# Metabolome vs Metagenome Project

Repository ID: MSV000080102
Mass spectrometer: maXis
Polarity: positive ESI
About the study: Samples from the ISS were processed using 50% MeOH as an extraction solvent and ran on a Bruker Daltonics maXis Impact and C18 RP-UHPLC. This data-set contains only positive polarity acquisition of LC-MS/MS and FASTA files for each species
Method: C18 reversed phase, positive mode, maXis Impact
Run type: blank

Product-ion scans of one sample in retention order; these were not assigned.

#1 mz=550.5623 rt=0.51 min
    550.563 / 1000
    298.310 / 183
    300.873 / 67
    360.808 / 65
    300.324 / 55
    382.787 / 54
    483.768 / 52
    503.295 / 47
    168.085 / 46
    299.314 / 46
    436.123 / 45
    529.419 / 45
    490.238 / 44
    458.538 / 44

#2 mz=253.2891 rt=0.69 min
    234.953 / 1000
    198.930 / 460
    216.938 / 358
    236.946 / 235
    242.918 / 187
    199.928 / 181
    235.947 / 160
    203.941 / 144
    200.927 / 138
    217.938 / 125
    158.924 / 123
    174.986 / 122
    134.978 / 113
    155.978 / 95

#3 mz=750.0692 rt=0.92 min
    129.052 / 1000
    644.005 / 203
    490.194 / 140
    510.817 / 137
    723.996 / 137
    535.454 / 126
    511.338 / 114
    125.907 / 111
    253.088 / 111
    469.822 / 106
    558.339 / 103
    283.207 / 101
    472.990 / 101
    540.133 / 100

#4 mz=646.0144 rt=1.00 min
    644.009 / 1000
    646.019 / 151
    551.344 / 123
    624.313 / 121
    625.232 / 118
    513.206 / 111
    585.724 / 108
    508.797 / 106
    443.186 / 104
    505.981 / 104
    406.690 / 98
    410.802 / 98
    470.784 / 96
    504.810 / 96

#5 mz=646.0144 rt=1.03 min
    644.009 / 1000
    524.192 / 127
    323.240 / 120
    561.986 / 118
    471.872 / 114
    322.183 / 112
    415.290 / 111
    630.797 / 107
    356.030 / 105
    420.084 / 100
    582.011 / 100
    537.807 / 96
    536.209 / 93
    491.279 / 91

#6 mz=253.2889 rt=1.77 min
    234.952 / 1000
    216.940 / 482
    198.929 / 348
    236.951 / 153
    235.950 / 136
    134.941 / 89
    200.929 / 89
    217.939 / 83
    234.914 / 76
    183.909 / 69
    185.929 / 68
    174.991 / 62
    158.928 / 61
    236.048 / 56

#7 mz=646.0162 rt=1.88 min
    644.011 / 1000
    323.862 / 102
    433.365 / 100
    531.767 / 97
    474.566 / 93
    464.281 / 92
    474.484 / 87
    328.209 / 83
    262.217 / 82
    541.933 / 82
    347.189 / 79
    514.283 / 75
    427.438 / 73
    444.124 / 71

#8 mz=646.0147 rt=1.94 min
    644.011 / 1000
    493.454 / 121
    591.256 / 118
    472.874 / 100
    589.266 / 100
    608.903 / 100
    486.822 / 97
    521.235 / 97
    579.826 / 97
    428.969 / 94
    282.125 / 91
    450.350 / 91
    451.815 / 91
    383.962 / 90

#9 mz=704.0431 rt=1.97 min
    644.006 / 1000
    645.010 / 231
    602.021 / 213
    490.403 / 122
    512.828 / 110
    455.707 / 107
    566.411 / 105
    576.084 / 97
    266.056 / 96
    487.339 / 96
    283.057 / 93
    442.864 / 93
    462.313 / 89
    503.819 / 88

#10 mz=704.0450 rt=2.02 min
    644.013 / 1000
    566.747 / 111
    645.018 / 111
    359.019 / 107
    432.777 / 93
    517.710 / 93
    187.110 / 87
    196.957 / 87
    461.864 / 87
    509.502 / 87
    607.888 / 87
    664.744 / 85
    551.807 / 83
    477.802 / 80

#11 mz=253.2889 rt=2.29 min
    234.952 / 1000
    198.930 / 621
    216.942 / 348
    236.951 / 175
    174.983 / 136
    230.924 / 126
    235.948 / 122
    199.930 / 92
    208.955 / 88
    175.092 / 84
    194.902 / 82
    185.902 / 78
    170.958 / 76
    117.001 / 73

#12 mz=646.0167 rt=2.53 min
    644.011 / 1000
    646.008 / 124
    503.854 / 103
    531.762 / 98
    411.725 / 91
    519.738 / 91
    528.778 / 86
    496.452 / 83
    458.814 / 81
    469.370 / 80
    448.673 / 78
    457.308 / 78
    422.852 / 77
    478.758 / 76

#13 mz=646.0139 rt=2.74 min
    644.005 / 1000
    455.499 / 176
    560.771 / 151
    388.361 / 139
    458.827 / 137
    448.858 / 135
    475.827 / 130
    467.279 / 123
    179.110 / 119
    508.784 / 119
    432.827 / 117
    532.083 / 116
    331.234 / 112
    548.086 / 112

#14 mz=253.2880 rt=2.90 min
    234.951 / 1000
    216.939 / 428
    198.933 / 354
    236.949 / 314
    199.925 / 152
    217.937 / 149
    115.975 / 136
    235.954 / 136
    239.930 / 128
    165.070 / 121
    119.004 / 117
    116.961 / 115
    246.859 / 103
    168.090 / 100

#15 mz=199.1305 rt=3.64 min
    174.971 / 1000
    176.981 / 421
    138.953 / 417
    156.959 / 367
    158.969 / 346
    157.960 / 205
    140.960 / 183
    175.974 / 181
    106.994 / 143
    168.962 / 137
    107.084 / 130
    99.865 / 125
    123.885 / 120
    107.047 / 117

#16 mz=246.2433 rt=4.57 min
    246.245 / 1000
    228.231 / 478
    102.092 / 175
    222.941 / 173
    124.085 / 168
    222.917 / 140
    157.944 / 135
    231.944 / 127
    184.202 / 125
    89.080 / 124
    212.957 / 113
    191.940 / 111
    170.966 / 106
    106.086 / 105

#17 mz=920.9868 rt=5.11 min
    129.100 / 1000
    120.078 / 876
    130.068 / 783
    159.092 / 721
    301.144 / 696
    136.075 / 689
    191.104 / 671
    258.112 / 621
    299.173 / 621
    237.128 / 559
    297.242 / 546
    913.499 / 528
    494.256 / 516
    587.747 / 497

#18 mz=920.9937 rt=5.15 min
    129.102 / 1000
    191.103 / 901
    143.080 / 771
    86.094 / 716
    200.097 / 691
    196.102 / 679
    228.180 / 642
    156.078 / 629
    301.145 / 599
    231.092 / 562
    478.230 / 537
    126.054 / 531
    849.807 / 531
    343.169 / 519

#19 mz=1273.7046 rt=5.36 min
    276.134 / 1000
    120.080 / 421
    389.218 / 381
    259.108 / 267
    165.104 / 244
    129.103 / 217
    261.129 / 196
    440.250 / 143
    248.137 / 134
    261.095 / 127
    183.157 / 120
    503.316 / 114
    242.081 / 111
    475.305 / 104

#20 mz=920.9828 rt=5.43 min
    191.104 / 1000
    120.080 / 454
    129.101 / 355
    173.130 / 314
    102.052 / 253
    137.077 / 238
    136.081 / 223
    258.143 / 221
    171.114 / 210
    314.171 / 210
    329.182 / 208
    330.189 / 201
    143.080 / 188
    415.198 / 175

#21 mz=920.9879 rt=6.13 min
    191.103 / 1000
    120.082 / 641
    129.102 / 602
    201.119 / 536
    258.141 / 431
    102.062 / 371
    263.120 / 359
    302.143 / 335
    314.166 / 335
    223.113 / 329
    847.433 / 329
    86.095 / 317
    820.447 / 308
    155.119 / 305

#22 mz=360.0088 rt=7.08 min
    358.367 / 1000
    301.139 / 148
    302.149 / 138
    251.151 / 134
    88.078 / 126
    235.057 / 124
    298.823 / 121
    340.359 / 121
    226.912 / 119
    135.071 / 112
    222.090 / 112
    266.895 / 107
    134.939 / 104
    260.049 / 102

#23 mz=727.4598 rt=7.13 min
    727.458 / 1000
    438.824 / 79
    615.336 / 79
    301.137 / 76
    449.078 / 76
    240.131 / 74
    572.421 / 74
    405.077 / 73
    702.007 / 73
    510.926 / 71
    689.866 / 71
    548.425 / 70
    589.257 / 70
    605.969 / 67

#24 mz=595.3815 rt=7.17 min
    595.380 / 1000
    139.074 / 58
    127.036 / 41
    339.765 / 41
    308.138 / 38
    240.925 / 37
    509.270 / 36
    270.033 / 35
    155.071 / 34
    433.026 / 34
    262.933 / 33
    510.804 / 33
    377.201 / 32
    401.464 / 31

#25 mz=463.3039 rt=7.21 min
    463.302 / 1000
    393.197 / 123
    375.182 / 99
    339.212 / 90
    345.236 / 85
    101.057 / 68
    156.078 / 65
    158.068 / 64
    377.197 / 64
    434.197 / 63
    312.189 / 60
    360.285 / 60
    350.813 / 59
    350.869 / 59

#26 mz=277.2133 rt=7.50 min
    149.024 / 1000
    150.037 / 152
    121.029 / 129
    107.051 / 99
    196.860 / 89
    201.938 / 87
    205.111 / 83
    191.079 / 81
    275.153 / 75
    275.280 / 73
    178.127 / 72
    218.108 / 69
    168.929 / 68
    84.971 / 67

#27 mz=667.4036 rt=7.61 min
    667.402 / 1000
    213.111 / 91
    159.170 / 86
    348.969 / 86
    622.056 / 86
    602.934 / 83
    664.459 / 80
    664.919 / 77
    316.174 / 74
    127.043 / 73
    339.223 / 73
    357.236 / 73
    305.919 / 71
    341.817 / 71

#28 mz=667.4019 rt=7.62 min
    667.401 / 1000
    452.797 / 128
    421.170 / 123
    153.053 / 118
    315.143 / 116
    376.963 / 116
    664.667 / 113
    256.968 / 111
    393.285 / 110
    345.228 / 104
    432.306 / 104
    199.098 / 103
    345.203 / 99
    375.001 / 99

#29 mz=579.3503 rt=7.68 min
    579.347 / 1000
    301.135 / 138
    301.191 / 98
    372.925 / 88
    368.356 / 80
    273.017 / 75
    287.165 / 74
    309.154 / 73
    311.251 / 72
    327.295 / 71
    297.237 / 69
    342.173 / 69
    352.118 / 69
    257.162 / 68

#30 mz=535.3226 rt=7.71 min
    535.324 / 1000
    532.380 / 162
    533.389 / 140
    409.192 / 138
    285.175 / 137
    303.188 / 132
    270.023 / 124
    335.670 / 102
    432.281 / 102
    194.932 / 97
    530.494 / 97
    449.225 / 94
    325.212 / 93
    141.022 / 91

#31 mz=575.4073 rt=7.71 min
    575.412 / 1000
    303.188 / 260
    301.143 / 160
    267.162 / 134
    285.172 / 100
    467.933 / 89
    247.209 / 78
    294.358 / 78
    419.938 / 75
    513.400 / 75
    233.074 / 74
    283.117 / 71
    297.242 / 67
    300.884 / 67

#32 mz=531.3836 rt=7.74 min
    531.388 / 1000
    413.276 / 140
    93.068 / 115
    263.197 / 112
    149.102 / 107
    167.068 / 102
    148.118 / 97
    377.098 / 97
    485.104 / 97
    195.140 / 93
    302.893 / 93
    409.176 / 89
    275.133 / 88
    184.214 / 86

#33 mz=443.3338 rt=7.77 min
    443.336 / 1000
    303.183 / 118
    297.295 / 106
    253.908 / 91
    441.259 / 91
    137.000 / 86
    339.238 / 82
    163.145 / 81
    90.972 / 78
    121.100 / 78
    218.939 / 77
    440.366 / 77
    107.084 / 76
    135.080 / 76

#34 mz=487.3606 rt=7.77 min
    487.358 / 1000
    301.209 / 123
    285.309 / 108
    330.887 / 104
    445.172 / 100
    342.861 / 99
    350.233 / 94
    399.078 / 94
    420.219 / 94
    192.017 / 91
    343.218 / 90
    301.157 / 88
    380.961 / 88
    140.953 / 87

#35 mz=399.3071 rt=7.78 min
    399.307 / 1000
    296.291 / 337
    301.119 / 136
    147.082 / 133
    235.127 / 120
    297.297 / 120
    329.226 / 113
    330.890 / 113
    129.070 / 111
    251.910 / 111
    313.152 / 101
    340.223 / 101
    235.164 / 98
    107.088 / 96

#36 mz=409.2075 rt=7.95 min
    327.224 / 1000
    321.209 / 385
    373.234 / 256
    339.222 / 227
    74.979 / 210
    138.985 / 193
    121.061 / 188
    166.106 / 176
    167.027 / 168
    347.159 / 168
    139.041 / 163
    139.987 / 159
    395.365 / 159
    90.976 / 156

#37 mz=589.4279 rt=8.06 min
    589.424 / 1000
    338.861 / 142
    501.876 / 99
    158.985 / 92
    317.189 / 91
    320.861 / 91
    394.328 / 91
    487.985 / 88
    328.231 / 87
    340.873 / 86
    414.878 / 86
    255.051 / 83
    323.265 / 83
    348.976 / 81

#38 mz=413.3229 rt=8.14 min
    413.323 / 1000
    217.079 / 85
    158.970 / 75
    328.227 / 69
    363.224 / 68
    338.949 / 66
    278.079 / 65
    109.095 / 60
    371.162 / 60
    140.065 / 58
    288.147 / 57
    200.922 / 56
    189.089 / 55
    230.937 / 55

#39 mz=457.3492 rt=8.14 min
    457.350 / 1000
    417.203 / 83
    164.945 / 75
    149.129 / 68
    290.904 / 68
    344.996 / 67
    329.237 / 66
    172.075 / 63
    222.888 / 59
    418.197 / 58
    101.922 / 57
    286.913 / 57
    200.213 / 55
    307.263 / 55

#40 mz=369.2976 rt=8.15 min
    369.295 / 1000
    327.230 / 174
    345.247 / 112
    260.916 / 97
    324.335 / 96
    181.109 / 83
    249.911 / 74
    137.114 / 73
    321.331 / 71
    325.245 / 71
    367.300 / 71
    325.208 / 70
    232.919 / 68
    101.059 / 67

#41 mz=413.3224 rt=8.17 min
    413.322 / 1000
    410.478 / 165
    107.049 / 128
    85.066 / 125
    80.950 / 114
    250.194 / 108
    302.895 / 108
    397.376 / 108
    191.027 / 106
    320.871 / 106
    343.226 / 106
    323.158 / 104
    174.117 / 103
    354.124 / 103

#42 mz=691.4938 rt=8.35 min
    691.495 / 1000
    465.186 / 103
    428.858 / 101
    442.308 / 94
    532.850 / 94
    327.220 / 89
    269.080 / 85
    337.198 / 84
    622.028 / 84
    362.917 / 82
    516.960 / 82
    118.911 / 81
    379.271 / 80
    501.880 / 78

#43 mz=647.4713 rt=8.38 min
    647.467 / 1000
    157.105 / 95
    221.004 / 91
    359.298 / 86
    553.387 / 85
    373.233 / 84
    443.283 / 84
    645.553 / 81
    124.089 / 80
    369.303 / 80
    239.236 / 79
    319.214 / 79
    365.246 / 76
    275.239 / 75

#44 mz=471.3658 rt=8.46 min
    471.364 / 1000
    123.117 / 65
    337.782 / 64
    137.014 / 62
    136.059 / 60
    346.811 / 60
    462.001 / 60
    197.980 / 59
    356.162 / 58
    216.748 / 57
    247.125 / 57
    312.776 / 56
    363.034 / 56
    113.054 / 54

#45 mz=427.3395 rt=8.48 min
    427.340 / 1000
    324.319 / 149
    325.327 / 76
    181.055 / 67
    425.292 / 66
    371.228 / 62
    130.036 / 55
    199.131 / 55
    323.208 / 52
    385.270 / 52
    271.181 / 52
    384.289 / 51
    251.110 / 50
    282.091 / 50

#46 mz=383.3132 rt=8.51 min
    383.316 / 1000
    135.118 / 245
    107.081 / 187
    184.176 / 187
    324.317 / 178
    338.374 / 167
    149.133 / 156
    303.296 / 156
    338.340 / 156
    97.106 / 154
    121.100 / 152
    137.135 / 145
    363.322 / 145
    210.127 / 139

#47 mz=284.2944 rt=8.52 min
    284.292 / 1000
    93.076 / 158
    228.234 / 157
    97.098 / 133
    160.082 / 121
    121.104 / 118
    95.073 / 116
    181.049 / 115
    131.090 / 113
    111.120 / 111
    111.079 / 109
    161.059 / 108
    107.082 / 106
    135.119 / 106

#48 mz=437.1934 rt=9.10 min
    437.194 / 1000
    245.114 / 174
    181.090 / 151
    88.078 / 132
    323.065 / 132
    343.285 / 119
    136.064 / 115
    162.914 / 113
    365.265 / 113
    406.082 / 113
    233.068 / 111
    299.163 / 107
    321.182 / 107
    396.303 / 107

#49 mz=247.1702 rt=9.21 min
    124.089 / 1000
    125.091 / 139
    165.117 / 117
    186.890 / 96
    189.118 / 93
    104.060 / 85
    140.062 / 82
    228.234 / 82
    186.135 / 77
    137.128 / 76
    202.116 / 74
    133.103 / 73
    148.087 / 69
    225.108 / 69

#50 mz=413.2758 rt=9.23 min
    413.275 / 1000
    301.146 / 583
    411.479 / 159
    184.893 / 116
    303.143 / 96
    189.021 / 89
    302.153 / 86
    109.104 / 76
    149.837 / 72
    162.142 / 70
    171.010 / 70
    172.011 / 70
    215.118 / 70
    234.070 / 69

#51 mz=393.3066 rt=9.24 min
    149.027 / 1000
    393.306 / 237
    150.029 / 167
    167.038 / 76
    184.892 / 64
    349.243 / 55
    83.016 / 43
    121.032 / 43
    148.882 / 40
    305.242 / 37
    81.987 / 35
    194.063 / 35
    177.008 / 34
    379.316 / 34

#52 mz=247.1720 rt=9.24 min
    124.090 / 1000
    148.089 / 198
    125.094 / 161
    121.075 / 101
    139.014 / 95
    52.971 / 93
    163.111 / 91
    165.115 / 82
    169.088 / 79
    229.250 / 72
    107.062 / 66
    206.148 / 62
    123.120 / 61
    140.988 / 59

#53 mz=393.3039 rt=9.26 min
    149.026 / 1000
    150.030 / 239
    391.318 / 206
    393.303 / 187
    391.285 / 179
    206.118 / 142
    107.970 / 88
    109.103 / 88
    167.037 / 88
    298.104 / 88
    158.974 / 81
    281.179 / 81
    346.833 / 80
    145.105 / 76

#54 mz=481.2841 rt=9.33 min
    481.282 / 1000
    343.216 / 96
    461.279 / 87
    124.089 / 86
    202.891 / 84
    228.234 / 78
    270.775 / 77
    479.339 / 77
    221.004 / 75
    163.112 / 74
    227.074 / 74
    184.890 / 73
    301.142 / 73
    329.149 / 73

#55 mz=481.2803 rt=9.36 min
    481.283 / 1000
    343.218 / 261
    201.096 / 189
    127.067 / 185
    200.189 / 157
    215.120 / 157
    231.162 / 150
    218.980 / 148
    237.188 / 146
    283.254 / 143
    244.838 / 139
    303.149 / 136
    317.170 / 127
    131.019 / 125

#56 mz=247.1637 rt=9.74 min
    124.085 / 1000
    125.086 / 227
    165.111 / 221
    107.057 / 189
    163.100 / 189
    148.083 / 164
    124.105 / 150
    105.070 / 118
    108.064 / 118
    139.051 / 107
    120.079 / 105
    121.037 / 105
    133.030 / 105
    202.156 / 102

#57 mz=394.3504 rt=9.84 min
    394.350 / 1000
    134.097 / 167
    323.263 / 32
    322.254 / 26
    135.100 / 19
    324.269 / 8
    184.893 / 6
    133.088 / 5

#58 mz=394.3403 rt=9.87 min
    394.340 / 1000
    134.094 / 235
    322.247 / 52
    323.255 / 49
    135.097 / 38
    324.258 / 12
    325.259 / 9
    355.245 / 9
    349.222 / 8
    206.114 / 8
    94.065 / 7
    148.107 / 7
    282.221 / 6
    136.099 / 5

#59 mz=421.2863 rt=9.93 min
    421.287 / 1000
    365.226 / 263
    366.231 / 164
    419.251 / 101
    375.241 / 100
    309.165 / 82
    331.046 / 81
    310.174 / 77
    365.157 / 68
    149.020 / 66
    259.116 / 66
    294.114 / 66
    418.230 / 66
    181.117 / 62

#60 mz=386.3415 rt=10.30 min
    386.341 / 1000
    371.319 / 95
    384.280 / 77
    384.309 / 68
    97.102 / 66
    230.148 / 66
    361.289 / 55
    379.387 / 54
    271.141 / 48
    301.219 / 48
    180.133 / 45
    121.152 / 44
    91.056 / 42
    135.115 / 41

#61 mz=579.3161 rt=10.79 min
    579.319 / 1000
    327.200 / 182
    363.126 / 122
    350.194 / 116
    139.963 / 112
    496.800 / 111
    328.210 / 109
    576.662 / 109
    273.221 / 107
    184.879 / 106
    343.198 / 106
    421.129 / 104
    373.224 / 102
    576.367 / 102

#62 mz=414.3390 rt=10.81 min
    414.339 / 1000
    119.081 / 62
    276.971 / 60
    369.234 / 58
    325.147 / 57
    171.077 / 54
    402.058 / 54
    389.381 / 53
    217.056 / 50
    245.038 / 49
    369.181 / 48
    367.214 / 48
    377.256 / 48
    384.290 / 48

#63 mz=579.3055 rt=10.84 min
    579.306 / 1000
    327.201 / 242
    576.370 / 203
    577.323 / 199
    255.039 / 138
    576.440 / 136
    223.079 / 122
    328.211 / 120
    217.064 / 109
    265.256 / 109
    341.183 / 109
    551.240 / 109
    199.047 / 108
    299.094 / 106

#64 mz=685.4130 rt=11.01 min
    685.410 / 1000
    683.404 / 120
    563.385 / 111
    537.023 / 103
    677.988 / 98
    233.170 / 96
    284.951 / 92
    525.322 / 87
    405.189 / 86
    489.808 / 86
    438.282 / 84
    492.791 / 83
    255.052 / 82
    451.025 / 79

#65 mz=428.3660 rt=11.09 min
    428.364 / 1000
    315.182 / 50
    226.942 / 40
    131.065 / 35
    136.828 / 35
    93.065 / 34
    359.177 / 34
    293.195 / 32
    311.281 / 32
    184.877 / 32
    83.044 / 30
    324.310 / 29
    114.950 / 29
    384.807 / 29

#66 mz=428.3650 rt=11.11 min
    428.366 / 1000
    158.958 / 118
    90.971 / 85
    203.010 / 83
    275.096 / 80
    259.116 / 73
    188.034 / 71
    402.678 / 71
    219.067 / 67
    246.138 / 67
    260.061 / 66
    387.240 / 66
    123.073 / 63
    247.015 / 61

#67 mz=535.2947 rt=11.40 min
    535.296 / 1000
    90.969 / 137
    265.779 / 121
    228.099 / 119
    425.051 / 114
    169.043 / 112
    260.070 / 110
    155.058 / 108
    294.939 / 108
    145.070 / 106
    252.272 / 106
    302.049 / 106
    365.119 / 106
    199.047 / 104

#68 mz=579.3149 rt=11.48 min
    579.315 / 1000
    373.217 / 304
    327.206 / 201
    305.002 / 153
    328.208 / 151
    374.209 / 143
    195.835 / 141
    233.067 / 138
    256.046 / 136
    291.277 / 136
    206.983 / 134
    132.997 / 126
    239.130 / 126
    255.830 / 124

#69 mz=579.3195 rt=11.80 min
    579.320 / 1000
    443.125 / 186
    373.202 / 164
    327.209 / 151
    577.261 / 139
    173.068 / 130
    279.003 / 124
    321.043 / 121
    187.176 / 110
    475.143 / 110
    107.962 / 108
    288.992 / 104
    206.975 / 101
    255.043 / 99

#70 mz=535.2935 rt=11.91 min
    535.292 / 1000
    140.029 / 155
    480.862 / 151
    229.097 / 148
    423.872 / 148
    498.736 / 144
    121.096 / 139
    226.978 / 134
    184.969 / 132
    183.049 / 130
    489.118 / 125
    386.411 / 123
    532.353 / 120
    301.187 / 118

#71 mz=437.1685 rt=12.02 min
    437.172 / 1000
    327.208 / 285
    373.217 / 154
    325.231 / 135
    195.093 / 133
    299.209 / 129
    397.303 / 125
    435.248 / 123
    235.011 / 121
    220.151 / 114
    128.064 / 112
    176.992 / 110
    199.135 / 110
    213.077 / 110

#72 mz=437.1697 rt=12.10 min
    437.169 / 1000
    107.076 / 139
    158.974 / 118
    220.071 / 118
    371.148 / 118
    288.807 / 116
    162.987 / 113
    255.044 / 113
    357.112 / 113
    249.132 / 109
    161.084 / 107
    184.875 / 107
    356.162 / 107
    168.001 / 103

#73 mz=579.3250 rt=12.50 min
    579.321 / 1000
    327.214 / 277
    373.213 / 227
    273.025 / 137
    387.194 / 126
    92.047 / 112
    577.326 / 110
    215.101 / 104
    508.225 / 103
    351.194 / 101
    358.161 / 101
    134.106 / 99
    328.216 / 99
    437.204 / 99

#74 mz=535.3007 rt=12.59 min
    535.302 / 1000
    158.961 / 167
    301.199 / 155
    371.208 / 151
    431.169 / 136
    163.158 / 134
    162.986 / 130
    273.127 / 128
    155.030 / 124
    330.096 / 122
    255.052 / 120
    161.118 / 118
    197.075 / 118
    309.002 / 118

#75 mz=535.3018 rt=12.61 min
    535.300 / 1000
    311.060 / 134
    125.127 / 109
    511.121 / 106
    422.471 / 101
    160.098 / 100
    249.050 / 95
    489.081 / 95
    368.795 / 92
    359.144 / 90
    192.997 / 84
    235.020 / 84
    357.255 / 84
    175.137 / 82

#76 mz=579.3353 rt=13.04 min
    579.338 / 1000
    327.216 / 290
    373.219 / 255
    328.221 / 250
    158.969 / 186
    213.008 / 173
    90.976 / 168
    251.054 / 156
    169.083 / 153
    306.261 / 153
    359.151 / 149
    277.133 / 144
    260.060 / 141
    315.098 / 141

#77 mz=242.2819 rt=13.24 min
    242.282 / 1000
    142.156 / 479
    100.110 / 359
    187.230 / 167
    92.964 / 139
    143.163 / 126
    184.211 / 123
    163.146 / 108
    127.969 / 107
    98.957 / 99
    101.118 / 99
    144.876 / 99
    143.870 / 95
    116.968 / 92

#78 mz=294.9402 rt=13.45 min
    115.964 / 1000
    117.960 / 912
    229.957 / 284
    254.285 / 278
    133.973 / 258
    231.958 / 174
    90.977 / 167
    107.051 / 156
    145.909 / 156
    118.951 / 152
    74.938 / 148
    76.936 / 145
    107.086 / 130
    219.106 / 125

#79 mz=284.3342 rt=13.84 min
    284.335 / 1000
    215.890 / 352
    192.876 / 270
    238.878 / 250
    194.868 / 236
    228.897 / 215
    192.911 / 172
    210.886 / 168
    186.151 / 161
    240.274 / 161
    212.880 / 148
    85.939 / 141
    185.891 / 138
    240.879 / 138

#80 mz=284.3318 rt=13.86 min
    284.332 / 1000
    228.897 / 234
    210.886 / 231
    220.872 / 185
    215.892 / 168
    142.156 / 144
    117.958 / 130
    192.874 / 121
    240.270 / 111
    204.859 / 97
    233.904 / 94
    115.966 / 87
    212.918 / 87
    235.904 / 87

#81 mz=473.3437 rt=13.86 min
    473.347 / 1000
    471.354 / 173
    290.190 / 78
    272.051 / 76
    459.158 / 72
    420.389 / 71
    189.090 / 70
    337.167 / 70
    404.711 / 69
    172.992 / 68
    160.033 / 67
    295.193 / 67
    387.201 / 67
    269.138 / 64

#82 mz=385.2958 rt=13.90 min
    385.295 / 1000
    383.281 / 220
    382.442 / 204
    324.333 / 190
    315.190 / 169
    383.314 / 151
    327.687 / 147
    195.131 / 115
    197.063 / 115
    283.265 / 115
    104.991 / 112
    113.130 / 110
    179.107 / 110
    167.019 / 105

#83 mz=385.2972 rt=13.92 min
    385.298 / 1000
    325.340 / 312
    324.330 / 238
    383.458 / 234
    383.317 / 214
    339.232 / 198
    383.284 / 149
    340.234 / 138
    157.151 / 136
    86.952 / 130
    211.962 / 129
    382.845 / 125
    257.101 / 119
    187.046 / 110

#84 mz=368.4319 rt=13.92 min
    368.430 / 1000
    324.334 / 161
    247.014 / 122
    97.066 / 120
    213.086 / 115
    233.164 / 115
    139.119 / 113
    366.216 / 106
    325.221 / 101
    238.012 / 100
    285.190 / 100
    174.977 / 98
    213.020 / 98
    327.237 / 98

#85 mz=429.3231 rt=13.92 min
    429.326 / 1000
    427.312 / 218
    121.102 / 189
    359.256 / 175
    358.216 / 165
    311.305 / 161
    199.054 / 155
    293.056 / 143
    295.090 / 143
    221.014 / 139
    341.239 / 139
    158.976 / 132
    383.179 / 132
    181.109 / 130

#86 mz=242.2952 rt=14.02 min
    142.165 / 1000
    242.295 / 847
    186.231 / 403
    100.117 / 329
    184.215 / 281
    143.169 / 111
    130.163 / 104
    187.233 / 77
    185.218 / 53
    128.150 / 41
    193.033 / 41
    199.235 / 29
    191.031 / 27
    198.230 / 27
